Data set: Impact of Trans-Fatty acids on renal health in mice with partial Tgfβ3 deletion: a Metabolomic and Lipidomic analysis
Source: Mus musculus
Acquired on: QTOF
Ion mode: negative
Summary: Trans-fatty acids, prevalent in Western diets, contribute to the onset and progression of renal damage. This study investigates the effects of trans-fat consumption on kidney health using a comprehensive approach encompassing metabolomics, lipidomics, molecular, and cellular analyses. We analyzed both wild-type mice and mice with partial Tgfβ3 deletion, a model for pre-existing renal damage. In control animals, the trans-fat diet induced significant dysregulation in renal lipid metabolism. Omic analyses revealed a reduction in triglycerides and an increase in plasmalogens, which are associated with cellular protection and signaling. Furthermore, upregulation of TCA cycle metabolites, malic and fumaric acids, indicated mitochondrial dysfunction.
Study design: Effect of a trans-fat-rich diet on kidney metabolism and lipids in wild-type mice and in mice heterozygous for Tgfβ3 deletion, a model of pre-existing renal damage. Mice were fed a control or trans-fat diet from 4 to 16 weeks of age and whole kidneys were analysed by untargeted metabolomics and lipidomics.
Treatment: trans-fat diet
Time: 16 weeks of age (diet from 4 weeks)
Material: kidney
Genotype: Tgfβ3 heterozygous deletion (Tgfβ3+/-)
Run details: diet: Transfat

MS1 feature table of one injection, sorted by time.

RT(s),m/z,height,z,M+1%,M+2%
158,526.293,2.2e3,-,-,-
159,734.143,2.9e3,1,41,-
159,255.233,2.1e3,-,-,-
159,520.267,1.8e3,-,-,-
159,656.376,1.1e3,-,-,-
159,292.983,9.2e2,-,-,-
160,739.145,2.2e3,1,21,-
161,352.863,1.2e3,-,-,-
161,236.950,1.0e3,-,-,-
161,311.963,9.0e2,-,-,-
162,614.346,3.2e3,1,39,-
162,257.007,9.0e2,-,-,-
163,417.212,2.7e3,1,32,-
164,465.921,9.1e2,-,-,-
165,502.294,1.5e3,1,36,-
166,685.254,1.2e3,1,46,-
166,146.959,1.1e3,-,-,-
167,608.319,3.0e3,1,29,-
168,239.905,1.4e3,-,-,-
168,597.305,1.2e3,-,-,-
168,152.901,1.1e3,-,-,-
168,433.965,1.0e3,-,-,-
169,592.299,1.6e3,-,-,-
174,591.349,1.5e3,-,-,-
174,235.926,1.4e3,-,-,-
174,386.983,8.4e2,-,-,-
175,352.859,1.6e3,-,-,-
175,367.232,1.3e3,-,-,-
175,415.226,9.2e2,-,-,-
176,319.231,1.1e3,-,-,-
176,423.275,8.4e2,-,-,-
177,460.284,1.4e3,-,-,-
177,152.899,1.2e3,-,-,-
179,281.249,2.9e3,-,-,-
179,623.217,8.8e2,-,-,-
180,546.281,2.5e3,1,33,-
180,546.192,1.4e3,-,-,-
181,391.224,1.1e3,-,-,-
182,221.975,8.4e2,-,-,-
183,639.396,1.0e3,-,-,-
184,498.192,2.1e3,-,-,-
184,522.192,1.8e3,-,-,-
184,608.356,1.3e3,-,-,-
184,578.219,1.0e3,-,-,-
184,616.357,8.8e2,-,-,-
185,353.210,2.3e3,1,23,-
185,444.021,8.4e2,-,-,-
186,496.268,2.7e3,1,36,-
186,241.059,8.5e2,-,-,-
187,271.228,1.7e3,1,23,-
187,244.972,1.5e3,-,-,-
187,634.335,1.4e3,-,-,-
187,221.971,8.4e2,-,-,-
188,146.959,1.3e3,-,-,-
190,528.309,1.9e3,1,50,-
192,235.926,1.4e3,-,-,-
194,642.398,1.2e3,-,-,-
194,283.009,8.7e2,-,-,-
195,423.252,1.4e3,-,-,-
195,281.969,9.0e2,-,-,-
196,438.297,9.6e2,-,-,-
198,365.237,3.2e3,1,24,-
198,551.086,1.1e3,-,-,-
198,248.964,9.9e2,-,-,-
200,352.860,1.3e3,-,-,-
200,616.363,9.2e2,-,-,-
202,241.057,9.2e2,-,-,-
203,432.280,1.4e3,1,37,-
204,253.922,1.3e3,-,-,-
204,711.417,1.2e3,1,40,-
205,327.960,9.1e2,-,-,-
206,151.923,1.4e3,-,-,-
206,464.163,1.1e3,-,-,-
206,255.942,9.4e2,-,-,-
207,474.193,2.3e3,1,23,-
207,445.239,1.0e3,-,-,-
208,198.966,1.9e3,-,-,-
209,176.952,9.0e2,-,-,-
211,409.263,1.8e3,-,-,-
211,102.934,1.4e3,-,-,-
211,417.240,1.3e3,-,-,-
212,433.331,1.2e3,-,-,-
212,297.243,1.2e3,-,-,-
212,160.893,1.0e3,-,-,-
212,150.981,9.7e2,-,-,-
213,527.355,1.2e3,-,-,-
213,323.029,8.9e2,-,-,-
214,466.330,1.0e3,-,-,-
216,435.252,1.1e3,-,-,-
217,248.964,1.3e3,-,-,-
218,253.217,1.2e3,-,-,-
218,376.951,1.0e3,-,-,-
218,453.290,8.6e2,-,-,-
219,473.309,2.0e3,-,-,-
220,501.211,1.7e3,-,-,-
220,180.900,1.2e3,-,-,-
220,480.151,8.8e2,-,-,-
222,523.287,2.2e3,-,-,-
222,148.901,1.2e3,-,-,-
222,804.221,1.0e3,-,-,-
223,225.004,1.0e3,-,-,-
223,522.993,9.3e2,-,-,-
223,281.967,8.3e2,-,-,-
224,511.304,9.7e2,-,-,-
224,150.914,8.9e2,-,-,-
224,172.866,8.6e2,-,-,-
227,152.900,9.9e2,-,-,-
228,102.934,1.6e3,-,-,-
228,464.311,9.8e2,-,-,-
228,449.268,9.7e2,-,-,-
229,395.221,1.6e3,1,35,-
229,504.182,1.0e3,-,-,-
230,610.373,2.2e3,1,38,-
230,463.209,9.9e2,-,-,-
230,128.932,8.6e2,-,-,-
231,283.264,3.2e3,1,23,-
231,580.235,1.2e3,-,-,-
231,625.233,1.0e3,-,-,-
232,94.918,9.6e2,-,-,-
233,490.178,2.7e3,1,33,44
233,371.221,1.9e3,1,31,-
233,439.209,1.8e3,-,-,-
233,494.161,1.7e3,-,-,-
233,449.164,1.5e3,-,-,-
233,437.213,1.4e3,-,-,-
233,445.255,1.2e3,-,-,-
233,480.150,1.1e3,-,-,-
234,471.255,1.9e3,-,-,-
234,470.159,1.8e3,1,23,-
234,480.181,1.8e3,-,-,-
234,415.213,1.7e3,1,29,44
234,441.208,1.5e3,-,-,-
234,465.208,1.5e3,1,39,-
234,413.214,1.4e3,-,-,-
234,433.190,1.4e3,-,-,-
234,568.195,1.4e3,1,36,-
234,389.210,9.3e2,-,-,-
235,456.182,1.5e3,-,-,-
235,425.163,1.0e3,-,-,-
235,618.216,8.6e2,-,-,-
238,552.367,1.8e3,1,34,-
241,503.067,1.8e3,-,-,-
246,168.989,1.1e3,-,-,-
247,349.242,1.5e3,-,-,-
247,620.333,8.4e2,-,-,-
248,636.350,2.0e3,-,-,-
249,255.944,1.1e3,-,-,-
249,331.029,9.9e2,-,-,-
249,150.915,8.7e2,-,-,-
250,210.950,2.6e3,-,-,-
250,236.949,9.0e2,-,-,-
251,606.040,2.7e3,-,-,-
251,577.085,1.4e3,-,-,-
252,506.324,1.0e3,-,-,-
253,184.950,1.7e3,-,-,-
253,352.859,1.5e3,-,-,-
254,420.844,8.8e2,-,-,-
258,194.923,8.4e2,-,-,-
260,259.022,1.2e3,-,-,-
262,473.282,2.1e3,1,40,-
262,608.039,1.3e3,-,-,-
262,236.952,9.2e2,-,-,-
263,357.171,1.1e3,-,-,-
263,146.957,1.1e3,-,-,-
264,323.220,2.6e3,1,20,-
264,389.213,2.6e3,1,31,-
264,385.191,2.4e3,-,-,-
264,365.210,2.3e3,-,-,-
264,594.217,2.3e3,1,47,22
264,403.228,2.0e3,1,26,-
264,384.161,1.9e3,1,32,-
264,481.206,1.6e3,1,29,-
264,355.158,1.3e3,-,-,-
264,442.166,1.1e3,-,-,-
264,426.103,1.0e3,-,-,-
264,418.165,9.8e2,-,-,-
264,520.199,9.6e2,-,-,-
264,299.260,8.6e2,-,-,-
264,363.214,8.5e2,-,-,-
264,469.150,8.5e2,-,-,-
264,492.185,8.4e2,-,-,-
265,401.163,3.2e3,1,29,27
265,419.256,2.1e3,1,35,-
265,391.135,1.4e3,-,-,-
265,436.133,1.4e3,-,-,-
265,422.153,1.3e3,-,-,-
265,460.213,1.3e3,-,-,-
265,463.232,1.2e3,-,-,-
265,152.995,1.0e3,-,-,-
265,377.229,9.8e2,-,-,-
265,409.273,9.0e2,-,-,-
265,491.246,8.8e2,-,-,-
265,510.161,8.4e2,-,-,-
266,356.164,1.1e3,-,-,-
266,467.191,8.9e2,-,-,-
266,455.206,8.5e2,-,-,-
267,235.926,1.7e3,-,-,-
269,437.231,8.6e2,-,-,-
271,160.990,1.4e3,-,-,-
272,437.268,2.3e3,-,-,-
